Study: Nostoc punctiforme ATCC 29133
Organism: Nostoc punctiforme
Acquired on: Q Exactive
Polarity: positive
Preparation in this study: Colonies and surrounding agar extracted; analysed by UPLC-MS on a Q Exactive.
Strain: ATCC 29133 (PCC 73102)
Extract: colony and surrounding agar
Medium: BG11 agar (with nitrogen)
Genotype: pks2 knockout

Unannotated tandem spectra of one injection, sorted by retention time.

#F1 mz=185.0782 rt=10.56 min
185.0781 : 100; 143.0813 : 3; 119.9604 : 6; 117.9801 : 5; 113.9633 : 4; 101.9501 : 33; 101.0711 : 11; 88.0222 : 4; 84.9602 : 16; 59.9639 : 2

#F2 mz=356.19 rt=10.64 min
308.8995 : 6; 284.1770 : 5; 283.1746 : 31; 267.9280 : 3; 242.9534 : 4; 239.1475 : 4; 205.1073 : 4; 195.1219 : 7; 185.0778 : 8; 177.1117 : 23; 157.0829 : 5; 134.0891 : 6; 133.0857 : 80; 117.0546 : 5; 107.9670 : 25; 107.0701 : 3; 91.0578 : 8; 90.0635 : 5; 89.0601 : 100; 87.0445 : 3

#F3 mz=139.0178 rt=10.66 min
137.1073 : 3; 137.0597 : 2; 137.0461 : 3; 121.1011 : 3; 121.0285 : 2; 116.9948 : 3; 116.9723 : 2; 116.9657 : 15; 116.0023 : 3; 109.0649 : 2; 100.0760 : 2; 98.9845 : 100; 98.0715 : 2; 97.9916 : 5; 97.0653 : 3; 95.0859 : 4; 93.0702 : 5; 83.0494 : 3; 81.0704 : 6; 74.0969 : 3; 69.0706 : 2; 56.9655 : 60

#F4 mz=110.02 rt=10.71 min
108.0813 : 3; 106.0150 : 3; 97.0099 : 26; 96.0096 : 14; 88.0235 : 14; 88.0046 : 29; 87.0045 : 100; 86.0069 : 4; 79.0183 : 14; 77.9991 : 5; 72.9378 : 2; 69.0705 : 2; 69.0453 : 3; 67.0549 : 5; 56.9655 : 10; 55.0549 : 2

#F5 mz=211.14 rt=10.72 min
211.1439 : 20; 183.1492 : 2; 170.0963 : 2; 169.0804 : 8; 168.0764 : 100; 150.0659 : 15; 86.0969 : 9; 70.0658 : 4

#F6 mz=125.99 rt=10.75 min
124.0869 : 100; 90.0200 : 4; 84.9601 : 7; 84.0449 : 4; 84.0151 : 2; 83.0608 : 5; 81.0703 : 3

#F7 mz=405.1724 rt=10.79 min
405.1719 : 100; 360.1692 : 1; 359.1668 : 6; 333.2131 : 1; 192.9436 : 1; 185.0783 : 1; 164.9193 : 1; 158.1475 : 1; 157.0829 : 10; 151.0562 : 1; 149.0234 : 1; 107.9669 : 20; 89.0602 : 1; 86.0967 : 1; 81.0706 : 1; 73.0288 : 1

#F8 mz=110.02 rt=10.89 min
106.0148 : 2; 97.0098 : 28; 96.0097 : 16; 88.0236 : 12; 88.0046 : 23; 87.0044 : 100; 79.0186 : 9; 69.0456 : 2; 67.0550 : 2; 56.9655 : 8

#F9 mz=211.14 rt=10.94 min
211.1438 : 23; 183.1494 : 2; 169.0801 : 9; 168.0764 : 100; 150.0659 : 16; 86.0969 : 8; 70.0657 : 3

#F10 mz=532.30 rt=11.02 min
474.3056 : 2; 473.2995 : 19; 385.8302 : 2; 277.9202 : 9; 205.1067 : 26; 195.0031 : 2; 192.9439 : 21; 177.1118 : 22; 164.9303 : 2; 161.0808 : 7; 134.0895 : 7; 133.0858 : 100; 131.0699 : 3; 117.0548 : 16

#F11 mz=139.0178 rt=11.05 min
137.1071 : 2; 137.0457 : 3; 121.1015 : 3; 120.0444 : 4; 116.9947 : 4; 116.9725 : 3; 116.9653 : 8; 116.0021 : 3; 100.0760 : 3; 98.9845 : 100; 98.0718 : 2; 97.9916 : 4; 97.0655 : 3; 95.0859 : 4; 93.0702 : 4; 83.0497 : 3; 81.0703 : 5; 74.0971 : 3; 69.0705 : 3; 56.9655 : 44

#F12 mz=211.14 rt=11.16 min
211.1436 : 23; 183.1494 : 2; 169.0803 : 9; 168.0763 : 100; 151.0693 : 2; 150.0658 : 17; 86.0968 : 9; 70.0657 : 3

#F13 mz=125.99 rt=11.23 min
124.0869 : 100; 93.0205 : 3; 84.9600 : 3; 84.0449 : 4; 83.0608 : 4; 81.0147 : 2

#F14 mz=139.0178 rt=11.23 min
137.1069 : 3; 137.0456 : 3; 121.1011 : 2; 120.0445 : 2; 116.9948 : 4; 116.9723 : 4; 116.9649 : 6; 116.0019 : 2; 100.0761 : 3; 98.9845 : 100; 98.0714 : 2; 97.9917 : 3; 97.0651 : 3; 95.0859 : 4; 93.0702 : 4; 83.0495 : 3; 81.0704 : 5; 74.0971 : 3; 69.0705 : 3; 56.9655 : 38

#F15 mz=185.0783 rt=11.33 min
185.0782 : 65; 144.0850 : 3; 143.0812 : 53; 125.0706 : 3; 119.9604 : 6; 117.9798 : 3; 116.9713 : 3; 114.9560 : 2; 113.9635 : 2; 102.0741 : 2; 101.9502 : 19; 101.0712 : 100; 98.9845 : 7; 88.0222 : 7; 84.9601 : 11; 84.0448 : 4; 81.0705 : 2

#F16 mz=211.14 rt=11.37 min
211.1438 : 21; 170.0960 : 2; 169.0801 : 9; 168.0764 : 100; 151.0690 : 2; 150.0658 : 17; 86.0968 : 8; 70.0657 : 4

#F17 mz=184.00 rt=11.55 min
167.1060 : 3; 165.0900 : 2; 159.9685 : 3; 143.0812 : 100; 142.9979 : 2; 142.9480 : 4; 141.9584 : 3; 131.9736 : 2; 127.0156 : 7; 125.9861 : 2; 125.0707 : 9; 124.9382 : 2; 124.0868 : 3; 123.0809 : 2; 119.9604 : 7; 117.9797 : 11; 114.9562 : 3; 113.9638 : 13; 101.9502 : 25; 101.0712 : 93; 98.9844 : 10; 97.1017 : 2; 84.9601 : 8; 81.0704 : 3; 72.9378 : 2; 71.0494 : 2; 69.0704 : 3; 59.0610 : 3

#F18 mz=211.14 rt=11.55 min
211.1438 : 22; 169.0801 : 10; 168.0764 : 100; 151.0694 : 3; 150.0659 : 18; 86.0968 : 7; 70.0657 : 4

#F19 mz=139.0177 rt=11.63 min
137.1071 : 3; 137.0458 : 3; 121.1012 : 2; 116.9948 : 4; 116.9723 : 3; 116.9649 : 4; 100.0759 : 3; 98.9845 : 100; 97.9918 : 3; 97.0652 : 2; 95.0858 : 3; 93.0702 : 4; 83.0495 : 3; 81.0704 : 5; 74.0970 : 3; 69.0705 : 2; 56.9655 : 32

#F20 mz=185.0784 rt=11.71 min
185.0782 : 100; 143.0812 : 50; 132.9659 : 4; 127.0152 : 5; 125.0710 : 3; 119.9604 : 10; 117.9797 : 4; 113.9635 : 5; 113.0388 : 2; 109.1021 : 2; 107.0853 : 3; 106.0019 : 2; 104.9498 : 2; 101.9501 : 26; 101.0711 : 88; 98.9843 : 25; 97.0649 : 2; 93.0700 : 2; 88.0219 : 14; 84.9602 : 18; 71.0862 : 2; 69.0705 : 3; 57.0708 : 3

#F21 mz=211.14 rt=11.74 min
170.0963 : 3; 169.0803 : 9; 168.0765 : 100; 150.0660 : 16; 86.0970 : 7; 70.0657 : 4

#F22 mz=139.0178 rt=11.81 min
137.1071 : 3; 137.0455 : 3; 121.1012 : 2; 116.9948 : 4; 116.9733 : 4; 116.9646 : 3; 100.0758 : 2; 98.9845 : 100; 97.0654 : 2; 95.0860 : 4; 93.0703 : 4; 83.0497 : 3; 81.0704 : 5; 74.0970 : 2; 56.9655 : 25

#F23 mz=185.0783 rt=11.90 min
185.0782 : 72; 160.8817 : 2; 144.0847 : 2; 143.0813 : 48; 142.9481 : 4; 137.9709 : 3; 127.0154 : 3; 125.0708 : 3; 121.1010 : 2; 119.9752 : 2; 119.9604 : 3; 117.9798 : 9; 116.9722 : 3; 114.9563 : 3; 113.9637 : 4; 109.1018 : 3; 107.0862 : 2; 102.0743 : 3; 101.9502 : 18; 101.0713 : 100; 98.9846 : 11; 93.0696 : 2; 88.0220 : 12; 87.0444 : 3; 84.9600 : 12; 84.0449 : 3; 69.0493 : 2; 59.0610 : 3; 57.0706 : 3

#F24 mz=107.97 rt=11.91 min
106.0735 : 100; 104.0579 : 13; 96.0528 : 5; 95.0494 : 2; 86.0069 : 3; 80.0581 : 12; 79.0547 : 7; 67.0549 : 5

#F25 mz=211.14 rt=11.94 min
211.1439 : 15; 169.0807 : 8; 168.0765 : 100; 150.0659 : 17; 86.0968 : 6

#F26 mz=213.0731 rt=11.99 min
213.0727 : 100; 211.1440 : 12; 207.9195 : 6; 183.8504 : 6; 169.0802 : 8; 125.9627 : 6; 115.0522 : 6; 88.0762 : 12; 86.0969 : 8; 70.0658 : 8

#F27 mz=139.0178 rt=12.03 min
137.1072 : 3; 137.0457 : 4; 121.1014 : 2; 116.9947 : 4; 116.9731 : 4; 116.9659 : 2; 100.0761 : 2; 98.9845 : 100; 98.0718 : 2; 97.0653 : 2; 95.0859 : 4; 93.0703 : 3; 83.0497 : 3; 81.0704 : 4; 74.0969 : 2; 69.0704 : 2; 56.9655 : 21

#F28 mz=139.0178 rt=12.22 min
137.1067 : 3; 137.0455 : 3; 116.9948 : 4; 116.9732 : 4; 116.9659 : 2; 100.0761 : 3; 98.9845 : 100; 98.0716 : 2; 97.0653 : 3; 95.0860 : 3; 93.0703 : 3; 83.0497 : 2; 81.0704 : 5; 74.0970 : 2; 69.0705 : 2; 56.9655 : 18

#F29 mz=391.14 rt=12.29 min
167.0336 : 7; 152.0242 : 5; 151.0208 : 63; 150.0264 : 9; 149.0231 : 100; 135.0261 : 2; 122.0681 : 2; 121.0648 : 26; 105.0337 : 17

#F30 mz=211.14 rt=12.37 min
211.1436 : 17; 170.0956 : 2; 169.0807 : 8; 168.0764 : 100; 150.0659 : 15; 86.0968 : 6

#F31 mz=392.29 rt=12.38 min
167.0336 : 7; 151.0206 : 15; 150.0263 : 10; 149.0231 : 100; 121.0648 : 6; 105.0337 : 4

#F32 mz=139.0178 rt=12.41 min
137.1065 : 3; 137.0457 : 3; 122.0710 : 2; 116.9948 : 4; 116.9729 : 4; 100.0760 : 3; 98.9845 : 100; 98.0716 : 2; 97.0653 : 2; 95.0859 : 4; 93.0703 : 4; 83.0496 : 3; 81.0704 : 5; 74.0970 : 3; 69.0704 : 2; 56.9655 : 17

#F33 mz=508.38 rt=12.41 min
508.3752 : 16; 185.0761 : 3; 184.0730 : 100; 124.9998 : 25; 107.9670 : 8

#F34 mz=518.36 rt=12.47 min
502.3640 : 7; 460.2868 : 26; 459.2835 : 100; 446.3383 : 8; 366.3722 : 37; 348.3615 : 83; 299.0612 : 5; 286.8373 : 2; 155.0102 : 4; 146.9814 : 5; 107.9670 : 2

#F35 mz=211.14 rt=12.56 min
211.1439 : 12; 169.0803 : 9; 168.0765 : 100; 151.0694 : 2; 150.0659 : 15; 86.0971 : 4

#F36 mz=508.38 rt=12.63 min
508.3749 : 16; 492.3815 : 2; 185.0770 : 2; 184.0730 : 100; 124.9998 : 28; 107.9670 : 5

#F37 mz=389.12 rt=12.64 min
389.1198 : 7; 270.0651 : 6; 269.0622 : 29; 251.0518 : 10; 241.0672 : 9; 237.0902 : 4; 224.0785 : 6; 224.0598 : 4; 223.0755 : 39; 223.0569 : 21; 219.0796 : 6; 213.0729 : 6; 207.0802 : 3; 196.0836 : 5; 195.0800 : 38; 191.0852 : 7; 191.0157 : 8; 168.0887 : 5; 167.0852 : 37; 167.0340 : 4; 164.0239 : 3; 163.0208 : 35; 151.0210 : 9; 149.0231 : 47; 149.0052 : 13; 147.0648 : 5; 147.0258 : 9; 135.0261 : 24; 131.0490 : 5; 129.0546 : 4; 119.0492 : 34; 107.9670 : 6; 106.0370 : 6; 105.0337 : 100; 91.0546 : 71; 89.0601 : 5

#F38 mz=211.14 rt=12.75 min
211.1438 : 12; 170.0962 : 2; 169.0804 : 8; 168.0764 : 100; 150.0659 : 18; 86.0968 : 4

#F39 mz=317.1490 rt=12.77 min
299.1377 : 5; 290.1562 : 5; 289.1538 : 22; 285.8924 : 6; 272.1479 : 6; 271.1432 : 31; 267.8828 : 8; 261.1589 : 2; 258.1315 : 9; 257.1276 : 44; 255.1483 : 9; 253.1312 : 2; 243.1486 : 4; 230.1364 : 16; 229.1330 : 85; 226.2157 : 3; 219.0535 : 3; 188.1067 : 3; 184.0728 : 4; 174.0911 : 2; 152.0703 : 9; 107.9670 : 100; 105.0698 : 2; 104.1073 : 3; 91.0546 : 5; 87.0446 : 4; 81.0699 : 2; 71.0862 : 2; 59.0497 : 3; 57.0706 : 3

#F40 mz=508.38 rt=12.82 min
508.3750 : 16; 492.3802 : 2; 185.0767 : 3; 184.0730 : 100; 124.9998 : 28; 107.9671 : 4
